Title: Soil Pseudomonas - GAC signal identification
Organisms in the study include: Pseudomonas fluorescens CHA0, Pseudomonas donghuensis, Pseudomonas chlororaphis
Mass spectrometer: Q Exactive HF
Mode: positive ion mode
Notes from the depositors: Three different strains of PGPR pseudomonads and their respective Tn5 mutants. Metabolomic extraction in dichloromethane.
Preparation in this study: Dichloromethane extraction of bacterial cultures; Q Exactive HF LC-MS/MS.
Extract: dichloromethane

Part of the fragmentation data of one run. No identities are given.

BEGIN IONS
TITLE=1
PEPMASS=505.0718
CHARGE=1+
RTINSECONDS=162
221.812 8
275.061 16
301.039 12
425.959 4
453.111 12
479.089 20
505.072 100
END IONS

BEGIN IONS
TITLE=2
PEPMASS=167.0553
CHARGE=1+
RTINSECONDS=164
107.086 36
109.066 25
139.123 100
146.897 27
167.055 81
END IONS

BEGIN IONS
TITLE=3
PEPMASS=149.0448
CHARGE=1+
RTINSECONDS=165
65.039 18
73.047 41
75.027 40
91.058 100
93.037 55
93.071 11
115.970 16
121.028 43
121.039 10
131.049 19
149.045 48
END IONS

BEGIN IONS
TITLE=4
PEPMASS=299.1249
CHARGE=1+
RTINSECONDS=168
81.070 3
83.920 3
101.024 3
123.116 3
143.863 4
239.045 7
281.053 4
281.090 5
283.031 4
285.027 13
299.125 100
END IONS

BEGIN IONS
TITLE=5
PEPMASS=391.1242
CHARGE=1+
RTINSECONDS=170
56.070 4
60.045 10
98.988 5
160.952 4
188.034 36
201.065 16
220.162 20
229.061 12
231.076 9
259.071 76
303.334 6
346.102 100
353.130 5
370.054 5
374.097 5
381.687 6
END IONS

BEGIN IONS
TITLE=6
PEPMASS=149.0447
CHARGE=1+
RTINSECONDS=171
65.039 9
73.047 38
75.027 20
76.887 10
91.058 100
93.037 37
121.029 56
121.038 14
149.045 44
END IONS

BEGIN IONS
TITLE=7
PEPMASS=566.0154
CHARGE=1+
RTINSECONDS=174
60.888 2
219.970 6
284.995 8
303.005 3
310.975 11
324.953 5
328.985 23
494.031 4
504.014 21
520.007 11
522.025 11
529.994 100
530.127 2
548.004 68
566.014 17
END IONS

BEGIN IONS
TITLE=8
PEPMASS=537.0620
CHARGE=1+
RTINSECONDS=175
273.046 6
303.319 4
467.090 6
475.066 5
493.071 8
501.051 5
511.083 21
519.053 26
537.062 100
END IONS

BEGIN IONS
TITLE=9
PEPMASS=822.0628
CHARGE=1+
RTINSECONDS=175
58.890 3
60.888 3
83.097 3
103.899 3
224.056 6
328.984 10
417.384 3
494.028 5
504.015 23
520.010 7
522.023 13
529.994 100
530.085 4
548.004 94
566.014 49
811.034 4
END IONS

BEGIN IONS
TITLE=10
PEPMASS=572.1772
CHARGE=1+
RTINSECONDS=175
126.055 9
169.076 100
188.034 44
201.066 6
229.061 10
231.076 5
259.071 26
294.263 3
305.074 4
342.108 6
360.118 4
404.103 5
510.177 20
517.593 3
572.178 17
END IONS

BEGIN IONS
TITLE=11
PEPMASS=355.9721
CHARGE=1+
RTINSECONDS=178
55.935 18
73.896 3
90.052 3
91.058 7
97.008 3
103.052 3
216.000 3
219.083 16
231.993 6
255.993 16
274.004 9
283.988 8
292.014 5
301.998 77
303.315 3
303.350 4
319.973 3
320.009 100
332.983 4
337.960 4
355.972 40
END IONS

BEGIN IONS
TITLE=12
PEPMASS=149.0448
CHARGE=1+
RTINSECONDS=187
73.047 44
75.027 27
91.058 100
93.037 54
121.028 52
121.039 14
121.065 14
131.049 26
149.044 64
END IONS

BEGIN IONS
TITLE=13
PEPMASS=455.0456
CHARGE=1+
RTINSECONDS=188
67.912 4
98.983 4
108.916 4
178.050 45
188.034 100
193.222 4
206.043 7
249.981 8
250.008 94
250.038 5
262.000 5
280.012 5
303.332 9
384.991 6
408.991 7
409.061 7
411.010 8
429.022 22
431.382 4
435.037 5
END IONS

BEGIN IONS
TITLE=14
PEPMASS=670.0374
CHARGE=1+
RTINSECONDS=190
136.977 7
188.034 24
225.013 7
277.973 22
295.985 14
393.015 9
408.333 6
415.349 6
418.994 28
420.003 13
421.007 27
437.005 7
446.990 100
463.993 14
464.996 48
531.705 6
END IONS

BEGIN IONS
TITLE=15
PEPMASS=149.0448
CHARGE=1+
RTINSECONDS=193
65.039 17
73.047 49
75.027 17
91.058 100
93.037 43
121.028 31
149.045 59
END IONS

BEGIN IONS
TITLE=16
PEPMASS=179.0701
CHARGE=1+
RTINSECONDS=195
57.034 6
59.050 10
67.055 7
68.998 13
79.055 4
81.070 8
91.054 8
93.070 6
95.050 19
95.086 3
103.054 2
105.070 33
109.065 9
111.008 27
115.054 8
119.049 4
119.085 5
121.065 3
123.044 18
123.081 2
133.065 30
137.060 4
139.039 3
143.049 7
151.075 8
155.070 5
161.059 10
161.096 9
164.040 2
179.069 100
END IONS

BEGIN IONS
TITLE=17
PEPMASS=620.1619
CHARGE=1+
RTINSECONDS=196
80.011 3
105.135 3
109.111 3
115.050 3
128.839 3
139.163 3
162.018 8
179.045 4
207.055 3
219.966 13
225.065 11
231.039 16
233.056 5
272.066 34
279.061 6
284.066 22
302.076 34
303.335 5
324.095 4
348.082 100
378.091 27
396.105 8
END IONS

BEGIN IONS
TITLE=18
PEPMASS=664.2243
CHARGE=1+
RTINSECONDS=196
70.065 2
72.045 2
90.055 2
178.049 5
188.034 18
201.066 18
221.985 4
229.061 24
231.076 19
241.061 3
257.055 3
259.071 100
261.123 3
277.081 3
305.076 23
358.103 70
376.114 3
493.146 2
END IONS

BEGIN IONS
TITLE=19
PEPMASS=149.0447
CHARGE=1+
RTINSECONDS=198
50.016 12
51.045 11
65.039 27
73.047 38
75.026 32
91.058 100
93.037 50
121.029 40
131.049 14
149.045 46
END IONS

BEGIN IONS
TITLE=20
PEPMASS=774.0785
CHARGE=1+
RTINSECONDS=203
111.054 4
115.093 3
152.199 3
218.869 10
218.894 8
268.014 3
268.999 5
272.993 3
282.980 4
286.003 9
303.336 4
304.014 21
312.990 6
331.002 4
373.107 25
442.014 12
443.021 13
444.030 6
445.036 6
446.048 3
460.025 27
461.030 7
462.038 11
464.059 5
480.053 5
490.034 16
492.013 11
508.046 36
534.025 100
END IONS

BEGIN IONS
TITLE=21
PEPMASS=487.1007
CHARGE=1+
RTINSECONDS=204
56.965 5
205.878 4
225.007 5
245.032 10
247.048 52
255.039 18
257.075 6
263.042 100
273.054 12
279.098 4
333.890 4
417.118 19
435.129 12
443.103 5
461.107 32
479.121 23
END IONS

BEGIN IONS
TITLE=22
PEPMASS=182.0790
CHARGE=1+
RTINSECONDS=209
116.972 1
142.073 1
154.073 2
165.071 1
166.073 6
167.081 23
180.089 1
182.079 100
END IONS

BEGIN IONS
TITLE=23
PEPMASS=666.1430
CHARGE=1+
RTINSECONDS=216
112.037 6
210.015 10
228.026 2
251.042 3
263.042 3
303.329 5
327.058 100
334.079 2
352.088 9
382.046 3
382.100 50
396.080 20
426.091 24
444.100 68
END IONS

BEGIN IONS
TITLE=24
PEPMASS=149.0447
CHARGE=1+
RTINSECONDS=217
73.047 40
75.027 22
91.058 100
93.037 43
99.047 10
121.028 40
121.038 12
149.044 54
END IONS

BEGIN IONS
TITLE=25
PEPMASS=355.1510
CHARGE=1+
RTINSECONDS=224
73.047 10
91.058 33
96.925 6
115.036 44
169.148 5
285.009 22
355.151 100
END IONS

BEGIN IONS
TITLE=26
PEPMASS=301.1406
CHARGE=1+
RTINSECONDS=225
53.025 4
57.034 5
69.071 4
143.085 100
145.101 4
181.102 4
209.133 15
227.143 7
257.114 30
269.054 6
301.142 41
END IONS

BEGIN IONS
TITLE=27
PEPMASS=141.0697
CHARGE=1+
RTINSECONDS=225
56.943 5
70.065 3
72.937 11
90.948 3
113.963 11
115.054 13
118.967 4
131.974 11
141.070 100
END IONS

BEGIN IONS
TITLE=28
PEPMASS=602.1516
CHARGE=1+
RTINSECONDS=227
100.040 7
146.045 8
162.018 7
187.071 12
203.045 11
207.055 32
220.751 14
225.065 100
233.055 17
255.997 5
309.939 5
348.082 5
378.092 35
387.463 4
554.925 5
END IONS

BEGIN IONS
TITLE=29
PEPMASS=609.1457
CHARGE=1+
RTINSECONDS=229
178.050 21
188.034 100
201.066 6
206.045 8
229.061 11
231.076 5
241.060 2
259.071 28
305.076 12
358.103 14
374.099 2
404.108 11
END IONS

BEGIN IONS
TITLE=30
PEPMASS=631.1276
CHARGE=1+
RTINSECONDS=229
68.975 4
80.898 4
210.016 23
212.057 5
225.016 7
225.038 5
225.064 11
226.070 11
254.086 5
299.063 13
327.058 100
334.080 11
382.099 24
396.079 7
426.089 8
569.127 41
631.124 18
END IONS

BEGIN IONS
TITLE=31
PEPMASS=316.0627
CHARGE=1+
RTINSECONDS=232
72.938 7
81.034 3
90.948 2
107.050 2
116.107 4
123.118 2
133.029 6
178.979 11
182.974 3
192.995 2
194.974 3
196.989 4
206.974 28
212.985 4
216.994 4
224.984 26
229.031 9
247.040 12
265.052 7
275.036 5
293.047 100
311.058 11
316.061 2
END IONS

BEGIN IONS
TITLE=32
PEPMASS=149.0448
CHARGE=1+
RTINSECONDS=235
54.987 12
57.049 12
65.039 15
73.047 51
75.027 19
91.058 100
93.037 42
121.029 57
121.038 12
149.045 70
END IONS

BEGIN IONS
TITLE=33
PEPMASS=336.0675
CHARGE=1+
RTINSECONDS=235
70.958 3
72.938 6
88.969 2
90.948 3
128.062 2
129.070 5
138.984 7
141.070 15
153.070 18
155.085 3
165.069 7
178.979 2
179.085 3
185.005 4
188.999 2
191.086 4
193.100 6
202.979 4
215.015 2
216.994 4
221.007 13
222.137 2
225.000 5
225.036 2
228.994 4
231.010 3
236.028 11
239.015 29
240.994 5
243.010 3
247.022 7
249.036 100
251.051 31
252.994 28
259.005 4
END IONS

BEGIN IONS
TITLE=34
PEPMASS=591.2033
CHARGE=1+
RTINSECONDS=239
129.070 3
157.101 4
158.974 5
165.070 5
176.984 2
199.021 2
202.979 4
216.994 4
220.989 6
228.994 2
229.030 8
235.005 2
239.016 4
247.005 4
257.025 9
269.026 2
271.004 2
273.020 3
275.036 62
287.036 10
293.046 6
295.042 3
301.052 3
303.069 3
305.047 3
313.052 34
331.062 100
333.102 6
349.073 30
372.088 2
END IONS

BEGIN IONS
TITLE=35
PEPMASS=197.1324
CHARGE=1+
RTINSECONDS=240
55.055 3
67.055 2
69.070 3
70.066 13
72.081 20
81.070 6
91.054 3
98.060 7
100.076 2
115.054 4
117.070 4
124.112 3
129.070 11
141.070 77
141.139 2
143.085 4
153.070 4
154.077 5
155.085 81
167.085 7
168.093 7
169.101 54
169.133 10
178.077 3
179.085 41
182.072 4
182.109 5
195.080 2
197.131 100
END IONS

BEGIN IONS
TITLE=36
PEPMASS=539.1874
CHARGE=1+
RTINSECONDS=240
141.070 4
155.085 2
165.069 3
169.101 4
179.085 3
199.020 3
216.995 3
223.111 10
225.035 7
231.010 4
243.046 4
249.039 3
251.051 5
253.030 3
255.009 6
257.025 5
267.009 6
268.989 4
269.059 3
271.005 4
279.046 10
281.025 4
283.041 4
285.022 5
289.014 2
295.040 5
297.057 94
299.034 3
301.051 6
303.031 4
309.020 14
311.036 11
315.067 100
327.031 3
329.046 5
338.083 4
END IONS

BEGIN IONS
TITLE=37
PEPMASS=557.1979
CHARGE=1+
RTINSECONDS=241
91.054 3
141.070 5
169.100 3
179.085 4
199.020 4
216.994 4
218.866 8
220.990 3
223.112 9
225.035 9
231.009 5
249.036 3
251.050 6
255.009 5
255.047 3
257.025 6
267.009 6
268.989 5
269.061 3
279.047 7
281.025 3
283.039 3
285.020 5
295.041 5
297.026 3
297.057 100
299.035 4
301.050 4
303.030 3
309.020 14
311.036 11
315.067 100
319.062 3
329.047 6
333.083 3
338.082 4
END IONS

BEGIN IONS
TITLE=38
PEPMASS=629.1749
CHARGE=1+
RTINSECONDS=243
156.068 3
180.068 13
183.055 3
184.063 10
188.034 10
208.063 69
212.058 19
225.066 2
226.073 100
229.061 4
259.071 6
404.109 6
END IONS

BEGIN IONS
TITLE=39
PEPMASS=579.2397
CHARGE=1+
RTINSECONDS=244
143.085 2
199.020 10
201.036 2
231.008 2
249.038 3
251.051 18
253.067 17
299.072 100
317.083 82
325.088 5
340.099 3
525.209 4
543.219 7
END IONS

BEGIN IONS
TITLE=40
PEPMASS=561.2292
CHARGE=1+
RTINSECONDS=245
141.070 3
143.085 2
185.004 3
199.020 13
201.036 3
215.016 2
216.994 3
225.035 3
231.010 3
249.037 3
251.051 24
253.067 22
297.056 3
299.041 3
299.072 100
315.066 2
317.048 4
317.083 80
325.089 4
340.099 4
525.209 4
543.219 4
END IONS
